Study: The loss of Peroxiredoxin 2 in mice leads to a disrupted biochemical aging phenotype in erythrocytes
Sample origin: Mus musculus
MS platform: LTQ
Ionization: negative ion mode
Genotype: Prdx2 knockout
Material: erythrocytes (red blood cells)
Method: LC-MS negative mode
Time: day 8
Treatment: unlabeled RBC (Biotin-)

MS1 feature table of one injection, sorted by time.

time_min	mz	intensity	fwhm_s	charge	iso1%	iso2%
2.76	228.9	9.7e3	23	-	-	-
2.76	267.3	1.6e3	4	-	-	-
2.76	434.4	1.4e3	4	-	-	-
2.77	334.6	2.0e3	24	-	-	-
2.77	258.5	1.7e3	4	-	-	-
2.78	191.1	3.4e3	3	-	-	-
2.78	418.4	2.4e3	5	-	-	-
2.78	311.3	2.2e3	11	-	-	-
2.78	329.7	1.7e3	5	-	-	-
2.78	192.1	1.6e3	7	-	-	-
2.78	272.9	1.4e3	5	-	-	-
2.79	328.1	2.0e3	7	-	-	-
2.79	217.0	2.9e3	10	-	-	-
2.79	244.3	2.0e3	3	-	-	-
2.80	412.6	2.0e3	4	-	-	-
2.80	539.9	1.9e3	2	1	50	-
2.80	494.5	1.4e3	3	-	-	-
2.81	515.3	7.0e3	2	1	35	-
2.81	413.3	4.6e3	3	-	-	-
2.81	414.4	2.4e3	2	-	-	-
2.81	250.3	2.0e3	5	-	-	-
2.81	411.3	1.5e3	4	-	-	-
2.82	267.2	1.7e3	4	-	-	-
2.82	575.5	1.4e3	4	-	-	-
2.83	312.5	2.3e3	11	-	-	-
2.83	286.5	2.0e3	7	-	-	-
2.84	389.2	1.8e3	4	-	-	-
2.84	258.4	1.5e3	3	-	-	-
2.84	400.1	1.5e3	4	-	-	-
2.84	350.5	1.4e3	7	-	-	-
2.85	250.8	3.8e3	10	-	-	-
2.85	228.3	3.4e3	12	-	-	-
2.85	356.6	1.7e3	2	-	-	-
2.85	579.7	1.5e3	3	-	-	-
2.85	339.4	2.0e3	4	-	-	-
2.85	363.3	1.8e3	4	-	-	-
2.86	372.7	2.6e3	9	1	39	-
2.87	285.3	2.2e3	19	-	-	-
2.88	223.1	7.1e3	2	1	22	-
2.88	329.2	1.9e3	9	-	-	-
2.88	222.2	1.7e3	9	-	-	-
2.89	639.9	4.6e3	3	-	-	-
2.89	301.1	2.5e3	7	-	-	-
2.89	196.1	2.4e3	4	-	-	-
2.89	310.8	2.1e3	2	-	-	-
2.89	216.3	2.0e3	3	-	-	-
2.89	402.9	1.6e3	2	-	-	-
2.89	371.0	1.4e3	3	-	-	-
2.90	235.1	1.0e4	2	-	-	-
2.90	494.9	6.6e3	2	-	-	-
2.90	258.2	6.2e3	3	-	-	-
2.90	215.2	5.7e3	3	-	-	-
2.90	238.0	4.2e3	3	-	-	-
2.90	296.1	3.8e3	3	-	-	-
2.90	440.2	3.0e3	3	1	45	-
2.90	823.1	2.8e3	2	1	35	-
2.90	193.1	2.3e3	5	-	-	-
2.90	419.1	1.4e4	3	1	29	-
2.90	421.1	1.2e4	3	1	17	20
2.90	284.0	4.9e3	4	-	-	-
2.90	818.8	4.5e3	2	1	16	-
2.90	280.3	3.9e3	3	-	-	-
2.90	641.9	3.2e3	3	-	-	-
2.90	262.7	3.1e3	3	1	26	-
2.90	504.7	1.8e3	5	-	-	-
2.90	457.0	1.7e3	2	-	-	-
2.90	656.0	1.6e3	5	1	63	-
2.90	268.2	1.6e3	8	-	-	-
2.90	374.9	1.4e3	4	-	-	-
2.90	636.2	1.4e3	4	-	-	-
2.91	261.1	1.1e4	3	-	-	-
2.91	282.1	1.1e4	4	-	-	-
2.91	178.1	1.0e4	3	-	-	-
2.91	298.2	1.9e3	8	-	-	-
2.91	435.1	1.7e3	3	-	-	-
2.91	252.2	1.6e3	11	-	-	-
2.92	413.3	4.0e3	3	1	38	-
2.92	366.2	2.2e3	2	-	-	-
2.92	293.9	1.9e3	4	-	-	-
2.92	218.1	1.8e3	11	-	-	-
2.93	385.2	1.4e3	2	-	-	-
2.93	559.4	8.0e3	2	1	39	-
2.93	341.0	1.6e3	4	-	-	-
2.94	365.5	2.7e3	4	-	-	-
2.94	502.8	1.5e3	2	-	-	-
2.96	373.0	2.3e3	5	-	-	-
2.96	300.7	2.0e3	5	-	-	-
2.96	311.3	1.9e3	2	-	-	-
2.96	520.8	1.5e3	4	-	-	-
2.96	424.0	1.4e3	4	-	-	-
2.97	372.6	4.0e3	10	-	-	-
2.98	439.0	1.8e3	3	-	-	-
2.98	326.4	1.6e3	4	-	-	-
2.98	246.3	1.5e3	3	-	-	-
2.99	331.0	1.8e3	2	-	-	-
2.99	501.9	1.4e3	3	-	-	-
3.01	250.9	4.2e3	5	-	-	-
3.01	303.3	1.9e3	14	-	-	-
3.01	448.9	1.5e3	3	-	-	-
3.02	268.2	2.8e3	3	-	-	-
3.02	356.7	2.0e3	3	-	-	-
3.02	266.6	2.0e3	8	-	-	-
3.02	365.8	1.9e3	2	-	-	-
3.02	333.6	1.6e3	10	-	-	-
3.02	330.0	1.5e3	5	-	-	-
3.02	327.1	2.4e3	4	-	-	-
3.02	330.5	2.2e3	29	-	-	-
3.02	498.4	2.2e3	2	-	-	-
3.02	258.6	1.7e3	6	-	-	-
3.03	356.9	1.8e3	8	-	-	-
3.03	350.6	1.5e3	8	-	-	-
3.03	310.4	1.4e3	2	-	-	-
3.04	603.3	4.7e3	3	1	33	-
3.04	386.9	1.6e3	7	-	-	-
3.04	471.7	1.5e3	3	-	-	-
3.05	326.8	2.4e3	4	-	-	-
3.05	556.1	1.6e3	4	-	-	-
3.06	311.2	6.6e3	3	-	-	-
3.06	312.4	3.3e3	5	-	-	-
3.07	462.1	6.1e3	3	-	-	-
3.07	398.0	1.8e3	5	-	-	-
3.07	345.2	1.4e3	2	-	-	-
3.08	228.2	7.8e3	3	-	-	-
3.08	313.3	1.8e3	9	-	-	-
3.08	273.1	1.6e3	6	-	-	-
3.08	289.3	1.5e3	3	-	-	-
3.08	331.1	1.4e3	2	-	-	-
3.08	237.1	1.4e3	4	-	-	-
3.08	385.1	4.1e3	2	-	-	-
3.08	328.4	2.2e3	2	-	-	-
3.08	418.2	1.8e3	5	-	-	-
3.08	440.2	1.5e3	3	-	-	-
3.09	250.6	3.7e3	3	-	-	-
3.09	334.6	2.7e3	7	-	-	-
3.09	329.6	2.0e3	5	-	-	-
3.09	439.2	1.8e3	2	-	-	-
3.09	333.9	1.7e3	2	-	-	-
3.10	286.6	2.1e3	9	-	-	-
3.11	174.2	2.7e3	16	-	-	-
3.12	259.0	2.0e3	2	-	-	-
3.12	562.0	1.5e3	8	-	-	-
3.12	337.8	1.5e3	9	-	-	-
3.12	411.2	2.2e3	2	1	30	-
3.12	773.8	2.1e3	3	1	64	-
3.13	287.8	1.1e4	2	1	26	-
3.13	278.0	8.9e3	3	-	-	-
3.13	305.8	8.7e3	2	1	15	-
3.13	507.0	6.2e3	2	1	20	-
3.13	511.0	4.0e3	2	1	28	-
3.13	327.0	3.7e3	7	-	-	-
3.13	329.0	3.6e3	4	-	-	-
3.13	484.2	3.4e3	4	-	-	-
3.13	775.8	2.8e3	2	-	-	-
3.13	258.3	1.5e3	5	-	-	-
3.14	303.6	1.3e4	2	-	-	-
3.14	509.0	1.0e4	2	1	22	-
3.14	280.1	8.6e3	3	-	-	-
3.14	289.8	8.5e3	2	-	-	-
3.14	327.9	6.4e3	3	-	-	-
3.14	305.0	5.5e3	3	-	-	-
3.14	316.5	3.0e3	7	-	-	-
3.14	300.8	2.7e3	2	-	-	-
3.14	343.3	1.8e3	4	-	-	-
3.14	339.7	1.6e3	4	-	-	-
3.14	325.8	6.8e3	3	-	-	-
3.14	647.4	6.6e3	3	1	42	-
3.14	156.4	4.0e3	14	-	-	-
3.15	385.1	5.2e3	2	1	31	-
3.15	192.1	2.5e3	3	-	-	-
3.15	339.3	2.1e3	6	-	-	-
3.15	592.7	1.7e3	3	-	-	-
3.15	341.8	1.7e3	4	-	-	-
3.15	265.2	1.6e3	5	-	-	-
3.15	410.8	1.6e3	5	-	-	-
3.15	409.2	1.4e3	4	-	-	-
3.16	411.7	2.2e3	4	-	-	-
3.16	268.4	1.7e3	8	-	-	-
3.16	222.2	1.5e3	13	-	-	-
3.17	333.4	1.7e3	6	-	-	-
3.17	442.0	1.5e3	3	-	-	-
3.17	331.4	1.4e3	4	1	22	-
3.18	462.2	1.1e4	2	-	-	-
3.20	461.7	2.5e3	5	-	-	-
3.20	338.6	1.9e3	15	-	-	-
3.20	329.5	1.6e3	3	-	-	-
3.20	280.5	3.7e3	4	-	-	-
3.21	261.3	1.8e3	9	-	-	-
3.22	396.6	1.5e3	2	-	-	-
3.22	658.3	1.4e3	3	-	-	-
3.23	370.9	1.5e3	6	-	-	-
3.23	249.2	1.5e3	5	-	-	-
3.23	385.1	2.9e3	3	-	-	-
3.23	691.5	2.8e3	2	1	55	-
3.23	264.2	1.6e3	9	-	-	-
3.23	356.9	1.5e3	7	-	-	-
3.23	630.1	1.4e3	9	-	-	-
3.24	196.1	2.6e3	6	-	-	-
3.24	258.6	1.9e3	5	-	-	-
3.24	518.2	1.7e3	8	-	-	-
3.24	492.1	1.6e3	7	-	-	-
